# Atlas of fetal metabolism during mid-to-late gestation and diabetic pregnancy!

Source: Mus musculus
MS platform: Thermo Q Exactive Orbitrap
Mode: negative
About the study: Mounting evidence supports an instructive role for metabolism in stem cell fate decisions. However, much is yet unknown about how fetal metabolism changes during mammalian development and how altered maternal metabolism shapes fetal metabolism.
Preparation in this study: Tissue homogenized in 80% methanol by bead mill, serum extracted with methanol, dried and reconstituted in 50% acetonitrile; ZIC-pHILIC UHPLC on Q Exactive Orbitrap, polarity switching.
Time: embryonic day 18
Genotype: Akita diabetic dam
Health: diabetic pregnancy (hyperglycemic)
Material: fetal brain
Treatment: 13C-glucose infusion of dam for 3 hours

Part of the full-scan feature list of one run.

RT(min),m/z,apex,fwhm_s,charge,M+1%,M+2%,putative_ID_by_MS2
1.59,447.1327,8.7e5,21,1,23,-,
1.59,308.2948,6.2e5,27,1,24,-,
1.59,280.2084,5.4e5,21,1,31,-,
1.59,253.2165,3.5e5,24,1,16,67,
1.59,485.3986,3.5e5,25,1,34,-,
1.59,431.1376,3.1e5,21,1,23,-,
1.59,241.2163,2.5e5,27,1,17,-,
1.64,280.2636,1.3e8,24,1,20,2,
1.64,278.2481,1.6e7,24,1,19,6,
1.64,254.2480,8.5e6,27,1,18,2,
1.64,205.1585,2.7e6,24,1,14,-,
1.64,342.2636,1.6e6,24,1,26,-,
1.64,385.1771,1.1e6,24,1,29,9,
1.64,324.2530,7.8e5,27,1,27,-,
1.64,296.2583,5.6e5,24,1,20,-,
1.64,199.1690,5.3e5,21,1,16,-,
1.64,227.2374,3.3e5,18,-,-,-,
1.64,70.0659,3.0e5,24,-,-,-,
1.64,186.1121,3.0e5,33,-,-,-,
1.64,239.0587,2.6e5,24,-,-,-,
1.64,340.2477,2.5e5,24,-,-,-,
1.69,314.2690,1.2e6,21,1,18,-,
1.69,292.2273,1.0e6,24,1,20,-,
1.69,226.2164,4.5e5,21,-,-,-,
1.69,171.1376,4.5e5,18,-,-,-,
1.69,355.1668,4.3e5,24,1,18,-,
1.69,294.2424,2.6e5,27,-,-,-,
1.69,280.3260,2.5e5,24,-,-,-,
1.69,524.2761,2.4e5,24,1,40,-,
1.74,157.1218,1.1e6,21,1,10,-,
1.74,312.2533,1.1e6,21,1,18,-,
1.74,310.2378,6.4e5,24,-,-,-,
1.74,280.2166,5.7e5,15,1,21,-,
1.74,417.1539,5.3e5,21,1,22,-,
1.74,582.3389,4.9e5,24,1,25,-,
1.74,165.0393,4.0e5,18,-,-,-,
1.74,452.2765,3.4e5,24,1,26,-,
1.74,480.3081,3.3e5,24,1,28,-,
1.80,328.2481,6.7e5,18,1,18,-,
1.80,584.3549,5.1e5,24,1,37,-,
1.84,556.3233,2.5e6,24,1,31,6,
1.84,233.0756,1.8e6,15,2,20,-,
1.84,143.1062,1.6e6,15,1,8,-,
1.84,467.1586,5.3e5,15,1,20,-,
1.89,239.1755,1.5e6,14,1,15,-,
1.89,202.0531,8.5e5,11,1,8,-,
1.89,128.9954,4.5e5,837,-,-,-,
1.94,129.0906,1.0e6,12,-,-,-,
1.94,227.1756,5.0e5,12,-,-,-,
1.99,190.1435,1.7e6,12,1,9,-,
1.99,129.0542,5.8e5,12,-,-,-,
2.04,199.1439,7.6e6,12,1,11,-,
2.04,115.0749,4.5e6,12,1,6,-,
2.04,202.1072,2.4e6,9,1,17,-,
2.04,236.0917,1.1e6,9,-,-,-,
2.04,254.1153,1.1e6,12,1,9,-,
2.04,275.0680,1.0e6,9,1,11,-,
2.04,135.0436,1.0e6,22,-,-,-,
2.04,181.1333,7.1e5,9,1,10,-,
2.04,172.0965,5.7e5,9,-,-,-,
2.04,205.1172,5.1e5,9,-,-,-,
2.09,131.0698,1.2e6,25,-,-,-,
2.09,112.9840,8.1e5,16,-,-,-,
2.09,220.0636,2.6e5,25,1,23,-,
2.14,166.0529,3.1e6,138,-,-,-,
2.14,103.0385,7.9e5,25,1,4,-,
2.14,171.0107,4.8e5,22,1,7,-,
2.20,188.0914,4.2e5,38,1,16,6,
2.25,148.9994,1.5e6,22,1,3,-,
2.25,190.0530,4.4e5,42,1,10,8,
2.25,91.0205,2.5e5,35,-,-,-,
2.35,134.0457,4.1e5,38,1,5,-,
2.51,121.0280,1.2e7,35,1,8,-,
2.51,125.0341,1.1e6,35,1,7,-,
2.51,117.0542,8.3e5,38,1,5,-,
2.51,241.0820,3.4e5,32,1,15,-,
2.56,176.0373,2.7e5,42,1,11,5,
2.84,87.0436,4.0e5,64,1,4,-,
2.84,194.0115,2.8e5,35,1,11,4,
2.99,172.9565,2.9e5,70,-,-,-,
3.10,162.0215,3.1e5,41,1,9,7,
3.21,204.0653,4.6e5,32,1,12,-,
3.26,182.9627,1.5e7,22,-,-,-,
3.37,111.0185,2.6e6,25,-,-,-,
3.52,218.1022,1.5e7,48,1,9,1,
3.52,437.2124,1.5e6,32,1,20,4,
3.52,240.0843,4.1e5,41,1,9,-,
3.52,392.0673,3.2e5,35,1,16,6,
3.52,132.0109,2.9e5,31,-,-,-,
3.52,281.0980,2.4e5,44,1,12,-,
3.68,134.0457,4.0e5,44,1,5,-,
3.74,94.9791,1.7e6,147,-,-,-,
3.74,130.0494,6.0e5,38,1,7,4,
3.74,117.0178,4.0e5,101,-,-,-,
3.79,385.1273,9.3e5,22,1,15,6,
3.79,356.0281,6.8e5,19,1,13,5,
3.79,190.0707,5.0e5,41,1,15,7,
3.84,89.0229,8.1e5,22,-,-,-,
3.89,166.0165,1.1e7,38,1,5,4,
3.89,164.0703,3.7e6,13,-,-,-,
3.89,112.0500,3.0e5,35,-,-,-,
4.00,181.0492,2.9e6,35,1,9,-,
4.00,160.0600,7.2e5,41,1,7,-,
4.00,462.1713,6.1e5,31,1,20,4,
4.00,196.0271,4.7e5,38,1,8,-,
4.05,92.0329,8.7e6,9,-,-,-,
4.05,164.0702,8.2e6,19,1,9,1,
4.05,410.0859,3.8e6,25,1,15,6,
4.10,166.0528,2.5e6,19,-,-,-,
4.10,408.1397,8.6e5,28,1,20,-,
4.10,89.0189,5.1e5,25,-,-,-,
4.10,425.1187,5.0e5,31,1,20,11,
4.10,88.9999,4.5e5,13,-,-,-,
4.10,89.0445,4.3e5,16,-,-,-,
4.16,89.0229,1.5e8,13,1,0,9,
4.16,111.0185,1.1e7,41,1,5,-,
4.16,243.0612,2.1e6,38,1,11,1,
4.16,265.0433,3.2e5,35,1,13,-,
4.16,404.1295,3.0e5,31,1,20,-,
4.16,454.1484,2.6e5,31,1,26,-,
4.21,89.0132,1.6e6,13,1,13,4,
4.21,89.0451,1.4e6,22,1,13,45,
4.21,89.0322,1.3e6,22,1,13,68,
4.21,89.0009,8.9e5,9,1,11,8,
4.21,89.0307,6.3e5,19,1,10,12,
4.21,487.1299,4.7e5,28,1,26,-,
4.21,91.0383,4.6e5,10,-,-,-,
4.21,89.0111,4.4e5,16,1,12,15,
4.21,92.0228,3.8e5,13,-,-,-,
4.21,92.0561,3.6e5,19,-,-,-,
4.21,92.0432,3.2e5,25,-,-,-,
4.21,92.0295,2.9e5,13,-,-,-,
4.26,92.0329,4.0e7,19,1,0,1,
4.26,187.0405,4.4e6,25,-,-,-,
4.26,190.0506,2.1e6,25,1,13,7,
4.26,188.0439,1.1e6,25,-,-,-,
4.26,186.0441,1.1e6,25,-,-,-,
4.26,89.0201,1.1e6,25,1,13,4,
4.26,189.0474,6.9e5,29,-,-,-,
4.26,189.0544,4.6e5,25,1,11,62,
4.26,135.0647,3.9e5,35,-,-,-,
4.26,89.0159,3.8e5,22,-,-,-,
4.31,166.0528,2.5e6,16,-,-,-,
4.31,89.0138,1.5e6,29,1,13,3,
4.31,103.0385,1.5e6,35,1,6,-,
4.31,89.0001,1.1e6,19,1,10,6,
4.31,89.0259,8.1e5,22,-,-,-,
4.31,89.0291,4.9e5,19,-,-,-,
4.31,89.0181,4.0e5,25,1,14,10,
4.31,245.0768,3.2e5,35,1,11,-,
4.31,341.0782,2.8e5,28,1,27,-,
4.37,91.0384,5.7e5,22,-,-,-,
4.37,433.0718,4.9e5,41,-,-,-,
4.37,379.0994,4.8e5,22,1,20,-,
4.37,92.0420,3.2e5,22,1,13,73,
4.37,288.9850,3.1e5,28,1,14,-,
4.37,435.0879,2.5e5,41,1,20,-,
4.42,89.0229,1.3e8,13,-,-,-,
4.42,90.0262,2.0e7,28,1,0,2,
4.42,189.0027,7.9e5,63,-,-,-,
4.42,279.0380,3.5e5,38,-,-,-,
4.42,92.0092,2.7e5,28,-,-,-,
4.47,135.0297,2.7e6,38,1,6,-,
4.47,94.9790,1.9e6,29,-,-,-,
4.47,89.0007,1.1e6,16,-,-,-,
4.47,374.1555,4.9e5,19,1,17,-,
4.52,89.0457,6.3e5,22,-,-,-,
4.52,89.0263,5.2e5,35,-,-,-,
4.58,396.0702,1.5e6,19,1,14,3,
4.58,131.0891,9.6e5,22,1,3,-,
4.58,89.0145,6.2e5,13,-,-,-,
4.63,152.0008,8.2e6,25,1,3,4,
4.63,103.0134,6.2e5,28,1,5,-,
4.63,372.1036,3.6e5,28,1,19,11,
4.68,130.0858,1.6e7,41,1,6,-,
4.68,221.0111,6.3e5,9,-,-,-,
4.68,224.0212,2.8e5,9,-,-,-,
4.73,128.0338,2.9e6,31,1,11,8,
4.73,166.0529,2.8e6,147,-,-,-,
4.73,217.0818,1.8e6,31,1,20,15,
4.73,306.0569,1.2e6,41,1,11,-,
4.73,220.0918,4.1e5,31,1,17,-,
4.84,392.1119,3.5e5,16,1,17,-,
4.89,178.0707,8.5e5,28,1,7,-,
4.89,116.0702,6.4e5,28,1,5,-,
4.94,267.0727,1.8e6,31,1,13,2,
4.94,187.0711,1.4e6,25,1,10,8,
4.94,390.1142,2.4e5,19,1,16,9,
4.99,144.0287,6.9e5,21,1,7,5,
4.99,126.0181,3.1e5,21,1,5,-,
5.04,146.0444,5.8e6,21,1,6,93,
5.04,225.0633,2.8e5,25,1,12,-,
5.04,195.0431,2.6e5,21,1,14,-,
5.04,320.1603,2.5e5,18,1,14,-,
5.09,203.0813,5.5e6,25,1,12,-,
5.15,189.0391,1.8e6,18,1,7,-,
5.20,124.9899,4.5e6,22,1,2,4,
5.20,94.9791,2.0e6,47,-,-,-,
5.20,136.0389,2.5e5,28,1,9,-,
5.25,389.0837,3.1e5,19,-,-,-,
5.30,373.0016,4.9e5,37,1,10,7,
5.30,315.0018,3.0e5,22,1,10,-,
5.30,317.0172,3.0e5,28,1,9,-,
5.30,325.0351,2.6e5,16,-,-,-,
5.35,199.0363,3.1e7,31,1,5,1,
5.35,399.0812,4.5e6,22,1,11,3,
5.35,389.0479,2.6e6,22,1,14,-,
5.35,421.0633,4.7e5,25,1,12,-,
5.35,410.1241,3.4e5,34,-,-,-,
5.35,303.0104,2.5e5,31,-,-,-,
5.41,391.0635,3.0e6,28,1,12,3,
5.41,242.0773,2.1e6,28,1,9,-,
5.41,221.0184,3.9e5,34,-,-,-,
5.51,383.0455,8.6e5,28,1,13,4,
5.51,443.1057,5.7e5,34,1,17,-,
5.56,191.0184,1.4e7,44,1,7,1,
5.61,116.0702,9.5e6,25,1,4,-,
5.61,129.0178,6.0e6,50,1,5,-,
5.61,351.0700,4.0e5,22,1,10,-,
5.61,173.0554,3.4e5,28,1,11,-,
5.61,85.0280,2.8e5,154,-,-,-,
5.67,243.0613,1.5e6,31,1,10,1,Pseudouridine; C9H12N2O6 [M-H]-
5.67,128.0702,1.3e6,28,1,6,-,
5.67,372.9695,2.6e5,44,-,-,-,
5.72,152.9943,2.8e5,25,-,-,-,
5.77,151.0247,2.4e6,31,1,5,2,
5.77,94.9791,2.1e6,159,-,-,-,
5.88,179.0548,9.2e5,22,1,5,-,
5.88,294.9924,6.1e5,44,1,5,-,
5.88,168.0764,2.9e5,25,1,8,-,
5.88,172.9566,2.7e5,60,-,-,-,
5.92,254.0145,4.2e5,34,1,6,-,
5.98,114.0546,8.8e6,25,1,8,4,
6.03,383.1213,1.0e6,15,1,19,-,
6.03,391.1533,6.0e5,18,1,17,-,
6.03,202.0473,5.2e5,22,1,9,-,
6.03,354.0307,4.7e5,15,1,14,5,
6.03,300.0385,2.7e5,31,1,9,-,
6.08,180.0653,9.0e6,22,1,10,-,
6.08,151.0597,5.6e5,25,1,7,-,
6.08,372.0924,3.6e5,22,1,17,-,
6.13,348.0859,3.5e5,19,1,18,10,
6.18,341.1705,5.3e5,19,1,16,-,
6.18,132.0287,3.0e5,25,-,-,-,
6.24,135.0284,1.2e7,28,1,8,1,
6.24,327.0558,1.0e6,25,1,15,4,
6.24,138.0384,3.0e5,22,-,-,-,
6.24,139.0418,2.9e5,22,-,-,-,
6.29,222.0972,1.9e6,25,1,9,-,
6.29,101.0229,1.3e6,25,1,4,-,
6.29,220.1179,2.6e5,25,1,8,-,
6.34,173.0918,1.8e6,19,1,8,-,
6.34,111.0184,4.4e5,22,1,5,-,
6.39,287.0513,3.4e6,22,1,11,2,
6.39,315.0921,3.5e5,19,1,22,-,
6.45,163.0234,5.8e5,22,-,-,-,
6.45,133.0128,2.4e5,25,-,-,-,
6.50,245.0423,3.2e6,19,-,-,-,
6.50,167.0197,1.8e6,22,1,6,-,
6.50,211.0001,4.1e5,22,1,8,-,
6.60,258.9815,2.8e5,22,1,16,96,
6.71,270.9452,1.2e6,25,1,6,95,
6.71,347.1018,4.0e5,25,1,14,-,
6.71,80.9153,2.6e5,25,-,-,-,
6.76,96.9683,4.3e6,22,1,1,37,
6.76,181.0705,2.5e6,25,1,12,6,
6.76,246.0562,4.5e5,22,1,8,57,
6.76,260.9971,4.5e5,19,1,15,104,
6.76,197.8067,4.4e5,16,-,-,-,
6.76,187.0906,3.5e5,25,-,-,-,
6.76,195.8096,3.4e5,16,-,-,-,
6.81,217.0474,5.1e6,19,1,12,32,
6.81,208.9846,9.9e5,40,1,7,32,
6.81,223.0674,7.0e5,22,-,-,-,
6.81,208.9334,6.0e5,22,-,-,-,
6.81,145.0127,5.3e5,40,1,7,-,
6.81,181.0276,3.8e5,31,-,-,-,
6.81,371.1352,3.4e5,19,1,25,15,
6.81,225.0645,2.6e5,19,-,-,-,
6.81,210.9304,2.5e5,22,-,-,-,
6.87,226.9954,1.1e7,31,1,6,35,
6.87,157.0353,2.7e6,16,1,4,-,
6.87,226.0113,9.8e5,31,1,7,33,
6.87,173.0078,8.3e5,68,1,6,-,
6.87,189.0868,5.8e5,22,1,7,-,
6.87,193.0121,5.7e5,16,-,-,-,
6.87,117.0178,4.7e5,100,-,-,-,
6.87,99.0072,3.6e5,73,-,-,-,
6.87,247.0395,3.0e5,19,1,27,16,
6.87,176.0082,2.8e5,16,-,-,-,
6.87,290.0873,2.4e5,22,-,-,-,
6.91,275.0532,3.2e6,19,1,11,35,
6.91,308.0978,2.2e6,19,1,15,3,
6.91,385.1146,3.9e5,15,1,19,-,
6.91,300.1289,2.8e5,19,1,18,13,
6.97,118.0495,1.1e7,25,1,4,1,
6.97,435.1339,3.0e5,15,-,-,-,
7.02,215.0317,3.7e6,21,1,22,35,
7.02,221.0517,1.3e6,21,-,-,-,
7.02,310.0771,7.1e5,21,1,12,-,
7.02,387.0768,7.1e5,18,1,14,-,
7.02,292.0722,6.5e5,15,-,-,-,
7.02,239.0762,6.1e5,21,1,12,-,
7.02,218.0418,4.2e5,21,-,-,-,
7.02,358.1344,4.0e5,15,-,-,-,
7.02,375.1524,2.5e5,12,-,-,-,
7.07,195.0497,2.1e7,24,1,7,1,
7.07,298.1134,1.1e6,15,1,27,23,
7.07,223.0488,4.3e5,21,-,-,-,
7.07,304.1335,3.9e5,18,-,-,-,
7.07,383.0987,3.8e5,21,1,32,18,
7.07,242.0789,3.5e5,18,-,-,-,
7.12,318.0949,1.7e7,21,1,9,2,
7.12,165.0391,1.5e6,53,-,-,-,
7.12,256.0947,1.4e6,21,1,10,-,
7.12,197.0208,1.1e6,21,1,5,-,
7.12,154.0606,7.7e5,69,1,6,-,
7.12,142.9971,2.6e5,49,-,-,-,
7.12,427.1245,2.5e5,18,1,38,-,
7.17,171.0050,9.0e6,21,1,3,-,
7.17,130.0495,2.6e6,15,1,5,-,
7.17,364.0908,1.4e6,18,1,14,-,
7.17,79.9554,5.4e5,9,-,-,-,
7.17,206.0294,5.3e5,84,-,-,-,
7.17,119.0334,3.2e5,54,-,-,-,
7.17,226.0474,2.5e5,21,-,-,-,
7.22,381.1089,4.4e6,18,1,9,-,
7.22,304.0698,2.8e6,18,1,26,4,
7.22,387.1637,1.9e6,18,1,14,-,
7.22,367.1034,3.0e5,21,-,-,-,
7.27,124.0214,2.3e6,15,1,3,5,
7.27,123.9885,1.1e6,27,-,-,-,
7.27,310.0899,1.1e6,18,-,-,-,
7.27,506.1228,5.0e5,18,-,-,-,
7.32,130.0606,2.6e7,21,1,4,-,
7.32,88.0389,2.5e7,12,1,4,1,
7.32,316.0332,3.0e6,21,1,8,5,
7.32,298.0228,1.2e6,18,-,-,-,
7.32,255.0759,1.1e6,18,-,-,-,
7.32,386.1451,1.0e6,15,1,10,-,
7.32,124.0253,1.0e6,21,-,-,-,
7.32,124.0119,9.3e5,24,-,-,-,
7.32,91.0489,8.9e5,21,-,-,-,
7.32,310.1246,7.4e5,24,1,24,16,
7.32,261.1308,7.1e5,18,-,-,-,
7.32,123.9985,4.8e5,27,-,-,-,
7.32,761.1880,2.5e5,15,-,-,-,
7.37,124.0058,3.3e8,18,1,0,4,
7.37,249.0211,4.2e7,18,1,4,9,
7.37,125.0091,6.9e6,24,-,-,-,
7.37,505.1044,2.7e6,18,1,11,14,
7.37,499.0496,2.5e6,18,1,14,16,
7.37,125.0052,2.3e6,24,-,-,-,
7.37,79.9554,2.1e6,21,-,-,-,
7.37,511.1589,1.4e6,15,1,16,8,
7.37,630.1186,1.1e6,18,1,15,20,
7.37,363.0726,7.6e5,15,1,28,16,
7.37,636.1735,7.1e5,15,-,-,-,
7.37,374.0355,5.6e5,18,-,-,-,
7.37,624.0638,5.6e5,21,1,16,27,
7.37,380.0900,4.7e5,18,-,-,-,
7.37,755.1334,3.7e5,18,-,-,-,
7.37,250.0195,3.3e5,24,-,-,-,
7.37,87.0072,2.8e5,43,-,-,-,
7.37,316.1445,2.8e5,24,-,-,-,
7.37,315.0492,2.6e5,24,-,-,-,
7.37,228.0800,2.5e5,21,-,-,-,
7.42,175.0233,1.0e8,9,1,9,1,
7.42,123.9904,2.8e6,18,-,-,-,
7.42,124.0432,2.2e6,24,-,-,-,
7.42,124.0021,1.7e6,21,-,-,-,
7.42,123.9681,1.4e6,18,-,-,-,
7.42,125.0029,1.1e6,21,-,-,-,
7.42,123.9999,9.8e5,27,-,-,-,
7.42,271.0032,4.6e5,33,-,-,-,
7.42,124.0183,4.5e5,27,1,13,24,
7.42,123.9845,4.0e5,18,-,-,-,
7.42,71.0124,3.1e5,48,-,-,-,
7.42,185.0749,2.5e5,39,-,-,-,
7.42,163.9983,2.4e5,36,-,-,-,
7.47,300.0385,1.3e7,21,1,8,4,
7.47,471.0686,3.5e6,21,1,13,4,
7.47,123.9698,2.0e6,21,-,-,-,
7.47,112.0501,1.8e6,44,1,5,-,
7.47,174.9611,8.2e5,12,-,-,-,
7.47,270.0758,5.7e5,24,1,17,12,
7.47,787.1141,5.2e5,21,1,29,-,
7.47,113.0228,5.2e5,39,-,-,-,
7.47,102.0182,3.5e5,24,-,-,-,
7.47,596.0831,3.5e5,15,-,-,-,
7.47,145.0417,3.4e5,21,-,-,-,
7.47,299.0308,2.8e5,21,-,-,-,
7.47,174.9915,2.6e5,26,-,-,-,
7.47,349.0403,2.6e5,30,-,-,-,
7.47,112.9863,2.6e5,15,-,-,-,
7.52,175.0233,1.4e8,18,1,7,1,
7.52,145.0604,4.1e7,24,1,10,8,
7.52,346.0546,1.7e7,21,1,11,2,
7.52,131.0447,3.1e6,15,1,5,-,
7.52,662.0997,2.5e6,21,1,29,8,
